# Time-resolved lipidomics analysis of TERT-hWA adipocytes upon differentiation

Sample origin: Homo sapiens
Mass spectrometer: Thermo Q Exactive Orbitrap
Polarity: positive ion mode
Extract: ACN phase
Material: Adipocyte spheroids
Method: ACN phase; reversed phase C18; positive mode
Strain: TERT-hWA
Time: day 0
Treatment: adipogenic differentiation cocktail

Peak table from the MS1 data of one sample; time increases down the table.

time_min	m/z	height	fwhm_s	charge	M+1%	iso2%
7.56	327.3820	3.3e4	21	-	-	-
7.56	350.8225	3.0e4	45	-	-	-
7.60	571.3787	6.8e4	16	-	-	-
7.60	906.8270	5.5e4	295	-	-	-
7.60	830.8084	3.2e4	35	-	-	-
7.60	554.7855	2.6e4	35	-	-	-
7.65	472.4378	6.4e4	29	-	-	-
7.65	444.4054	6.1e4	37	-	-	-
7.69	709.8257	4.5e4	254	-	-	-
7.69	514.8762	4.4e4	337	-	-	-
7.69	495.8342	3.1e4	77	-	-	-
7.69	346.0322	2.7e4	16	-	-	-
7.74	604.4371	1.0e5	11	-	-	-
7.74	471.4246	1.0e5	46	-	-	-
7.74	818.7819	5.7e4	286	-	-	-
7.74	776.8077	4.6e4	232	-	-	-
7.74	820.7790	3.6e4	83	-	-	-
7.74	340.9307	3.5e4	198	-	-	-
7.74	702.5368	2.9e4	99	-	-	-
7.78	463.3193	8.6e4	51	1	28	-
7.78	684.8040	5.5e4	345	-	-	-
7.78	307.1902	4.7e4	43	-	-	-
7.78	257.0998	3.1e4	40	-	-	-
7.78	635.8794	2.7e4	56	-	-	-
7.78	330.1703	2.6e4	29	-	-	-
7.82	641.8381	5.4e4	335	-	-	-
7.82	964.7861	3.8e4	88	-	-	-
7.82	974.8151	3.6e4	48	-	-	-
7.82	604.7907	3.4e4	182	-	-	-
7.82	330.2281	3.2e4	83	-	-	-
7.82	271.1899	2.6e4	16	-	-	-
7.87	606.7880	3.1e4	32	-	-	-
7.87	297.1685	2.6e4	27	-	-	-
7.91	499.3191	1.5e5	35	1	33	-
7.91	778.5391	1.0e5	32	1	49	-
7.91	573.8505	6.0e4	332	-	-	-
7.91	283.1756	3.2e4	24	-	-	-
7.91	374.8395	2.9e4	22	-	-	-
7.91	293.2884	2.7e4	19	-	-	-
7.91	334.2953	2.5e4	24	-	-	-
7.96	589.3900	1.4e5	11	-	-	-
7.96	766.7790	4.8e4	339	-	-	-
8.00	448.4367	4.6e4	29	-	-	-
8.00	337.3147	3.1e4	16	-	-	-
8.00	344.2070	2.9e4	51	-	-	-
8.05	694.8330	5.9e4	311	-	-	-
8.05	302.2329	3.5e4	230	-	-	-
8.05	393.2875	3.3e4	30	-	-	-
8.05	311.1844	3.0e4	48	-	-	-
8.05	281.1652	2.8e4	27	-	-	-
8.05	294.1918	2.4e4	16	-	-	-
8.09	319.2243	2.7e4	24	-	-	-
8.09	427.2456	2.2e4	21	-	-	-
8.14	828.8105	8.0e4	311	-	-	-
8.14	886.7693	3.3e4	86	-	-	-
8.14	265.1801	3.1e4	70	-	-	-
8.18	544.4580	1.6e5	24	1	38	-
8.18	537.3564	8.7e4	19	-	-	-
8.18	804.5542	8.6e4	40	1	54	-
8.18	896.7979	5.3e4	313	-	-	-
8.18	638.4427	5.0e4	24	-	-	-
8.18	728.5233	3.5e4	30	-	-	-
8.18	468.8907	3.2e4	168	-	-	-
8.18	366.2642	3.0e4	16	-	-	-
8.18	497.2583	2.9e4	19	-	-	-
8.18	367.1732	2.8e4	51	-	-	-
8.23	385.1541	3.4e4	43	-	-	-
8.27	686.1829	1.1e5	16	1	62	50
8.27	393.3394	6.6e4	27	-	-	-
8.27	475.3791	4.9e4	40	-	-	-
8.27	268.1547	4.7e4	308	-	-	-
8.27	352.1031	3.8e4	177	-	-	-
8.27	563.8220	3.6e4	51	-	-	-
8.27	489.8769	3.1e4	22	-	-	-
8.27	284.2223	3.0e4	43	-	-	-
8.27	316.2849	2.7e4	43	-	-	-
8.32	483.2914	4.7e4	19	-	-	-
8.32	337.2349	4.5e4	188	-	-	-
8.36	654.2478	1.5e5	16	1	58	40
8.36	269.0746	4.7e4	533	-	-	-
8.36	762.8208	4.4e4	262	-	-	-
8.36	445.3355	4.3e4	16	-	-	-
8.36	719.8546	3.9e4	155	-	-	-
8.36	557.4458	3.8e4	160	-	-	-
8.36	766.5393	3.4e4	13	-	-	-
8.40	373.0698	4.0e4	347	-	-	-
8.40	371.1015	4.0e4	19	-	-	-
8.40	752.7915	3.8e4	214	-	-	-
8.40	319.2845	2.6e4	13	-	-	-
8.45	271.0330	6.4e4	297	-	-	-
8.45	497.3613	5.3e4	35	-	-	-
8.45	651.8673	5.3e4	324	-	-	-
8.45	536.8033	4.3e4	187	-	-	-
8.45	377.3270	3.3e4	91	-	-	-
8.45	792.5543	3.0e4	19	-	-	-
8.45	830.8086	3.0e4	48	-	-	-
8.45	672.7780	3.0e4	67	-	-	-
8.49	830.5752	1.0e5	16	1	51	-
8.49	852.5600	9.8e4	11	-	-	-
8.49	678.5076	7.0e4	24	-	-	-
8.49	672.5262	3.0e4	48	-	-	-
8.49	280.2485	2.6e4	30	-	-	-
8.54	576.4666	1.1e5	13	-	-	-
8.54	754.5391	9.6e4	32	1	47	-
8.54	569.3856	5.7e4	16	-	-	-
8.54	679.4494	5.6e4	16	-	-	-
8.54	777.8129	3.9e4	67	-	-	-
8.54	802.5974	3.9e4	21	-	-	-
8.54	844.7947	3.4e4	91	-	-	-
8.54	582.8631	3.0e4	78	-	-	-
8.54	281.1364	3.0e4	53	-	-	-
8.54	400.2333	2.8e4	45	-	-	-
8.54	285.2427	2.4e4	24	-	-	-
8.58	724.5076	1.0e5	19	1	55	-
8.58	499.9052	5.2e4	324	-	-	-
8.58	696.4760	4.6e4	13	-	-	-
8.58	257.1366	3.3e4	67	-	-	-
8.63	330.1702	3.1e4	64	-	-	-
8.63	252.1812	3.0e4	102	-	-	-
8.63	297.1692	2.9e4	21	-	-	-
8.71	874.5579	9.7e4	21	1	51	-
8.71	350.2176	5.2e4	349	-	-	-
8.71	856.5858	4.6e4	13	-	-	-
8.71	404.4103	4.1e4	27	-	-	-
8.71	309.1676	2.9e4	78	-	-	-
8.71	346.0320	2.7e4	32	-	-	-
8.76	922.5007	1.1e5	13	-	-	-
8.76	787.6199	9.4e4	13	-	-	-
8.76	569.5419	7.9e4	11	-	-	-
8.76	990.4888	7.8e4	13	-	-	-
8.76	844.4843	6.1e4	13	-	-	-
8.76	777.5394	5.9e4	13	1	66	-
8.76	785.5848	5.7e4	11	-	-	-
8.76	306.1914	4.3e4	281	-	-	-
8.76	393.2875	3.6e4	16	-	-	-
8.76	392.2652	3.4e4	61	-	-	-
8.76	541.4511	3.4e4	88	-	-	-
8.76	316.1756	3.2e4	123	-	-	-
8.76	294.1917	3.1e4	29	-	-	-
8.80	608.4677	6.5e4	11	-	-	-
8.80	752.5210	3.7e4	27	-	-	-
8.80	799.5206	3.1e4	11	-	-	-
8.85	309.2837	3.0e4	152	-	-	-
8.89	481.4734	6.8e4	22	-	-	-
8.89	479.3944	3.6e4	59	-	-	-
8.94	264.9286	6.0e4	388	-	-	-
8.94	526.5320	3.2e4	11	-	-	-
8.94	476.9059	3.1e4	104	-	-	-
8.94	379.2530	3.0e4	19	-	-	-
8.98	309.1312	3.4e4	32	-	-	-
8.98	348.8256	3.3e4	32	-	-	-
8.98	385.8733	2.9e4	19	-	-	-
8.98	374.2541	2.9e4	19	-	-	-
8.98	834.7652	2.8e4	13	-	-	-
8.98	482.2882	2.7e4	19	-	-	-
8.98	497.2589	2.6e4	22	-	-	-
9.03	828.5520	6.2e4	24	-	-	-
9.03	677.5604	6.1e4	19	-	-	-
9.03	538.8002	3.0e4	14	-	-	-
9.03	280.2123	2.6e4	22	-	-	-
9.07	793.5408	6.5e4	11	-	-	-
9.07	802.5361	5.7e4	22	-	-	-
9.07	499.2893	5.2e4	16	-	-	-
9.07	803.5432	5.1e4	102	-	-	-
9.07	964.7863	3.7e4	54	-	-	-
9.07	536.8034	3.3e4	54	-	-	-
9.07	322.2954	3.1e4	110	-	-	-
9.07	844.7950	2.9e4	13	-	-	-
9.07	259.1524	2.9e4	35	-	-	-
9.07	265.1801	2.8e4	32	-	-	-
9.12	317.8857	2.9e4	16	-	-	-
9.12	272.9448	2.9e4	19	-	-	-
9.21	925.2715	1.4e5	8	-	-	-
9.21	924.2712	1.4e5	11	-	-	-
9.21	764.5210	1.3e5	13	1	62	-
9.21	692.5230	1.0e5	24	1	35	-
9.21	348.9904	4.6e4	233	-	-	-
9.21	365.3460	3.1e4	11	-	-	-
9.21	281.1362	2.8e4	24	-	-	-
9.25	768.5543	8.7e4	24	1	44	-
9.25	652.4495	6.8e4	11	-	-	-
9.25	295.1519	4.4e4	273	-	-	-
9.25	629.3723	4.2e4	11	-	-	-
9.30	794.5711	1.1e5	48	1	54	-
9.30	715.5753	4.6e4	24	-	-	-
9.30	294.2642	3.9e4	131	-	-	-
9.30	777.8129	3.1e4	38	-	-	-
9.30	330.3005	3.0e4	40	-	-	-
9.30	332.2434	2.9e4	48	-	-	-
9.30	288.2537	2.8e4	21	-	-	-
9.34	719.5710	8.7e4	21	-	-	-
9.34	297.1313	3.8e4	88	-	-	-
9.38	431.2384	3.6e4	75	-	-	-
9.38	604.7904	2.9e4	35	-	-	-
9.43	760.2016	4.3e4	11	-	-	-
9.43	740.5228	3.7e4	16	-	-	-
9.43	343.1731	3.3e4	59	-	-	-
9.47	592.4579	1.6e5	11	-	-	-
9.47	780.5200	1.3e5	11	1	55	-
9.47	572.4888	1.1e5	16	-	-	-
